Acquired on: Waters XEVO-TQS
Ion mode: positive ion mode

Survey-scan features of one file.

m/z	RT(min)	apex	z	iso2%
493.254	13.04	7.9e5	-	-
515.210	13.04	6.7e5	-	-
421.624	13.04	5.9e5	-	-
180.919	13.04	5.7e5	-	-
507.976	13.04	2.6e5	-	-
395.442	13.10	9.4e5	-	-
119.842	13.10	7.4e5	-	-
158.127	13.10	2.8e5	-	-
118.433	13.15	1.4e6	-	-
117.601	13.15	1.4e6	-	-
465.985	13.15	9.2e5	-	-
466.369	13.15	4.9e5	-	-
139.817	13.15	4.5e5	-	-
278.869	13.15	4.4e5	-	-
422.712	13.15	2.8e5	-	-
493.126	13.20	1.6e6	-	-
466.241	13.20	1.2e6	-	-
230.599	13.20	1.2e6	-	-
358.761	13.20	6.0e5	-	-
119.265	13.20	4.7e5	-	-
140.265	13.20	4.5e5	-	-
492.550	13.20	3.4e5	-	-
432.634	13.25	1.1e6	-	-
423.288	13.25	1.0e6	-	-
120.162	13.25	8.5e5	-	-
514.762	13.25	7.4e5	-	-
396.210	13.25	5.9e5	-	-
359.274	13.25	5.4e5	-	-
422.072	13.31	1.1e6	-	-
435.514	13.31	3.2e5	-	-
191.098	13.31	2.6e5	-	-
437.051	13.36	9.8e5	-	-
148.588	13.36	4.5e5	-	-
507.464	13.36	4.3e5	-	-
506.184	13.36	3.9e5	-	-
490.117	13.36	3.6e5	-	-
158.063	13.36	2.5e5	-	-
394.930	13.41	1.9e6	-	-
149.228	13.41	9.2e5	-	-
514.698	13.41	8.3e5	-	-
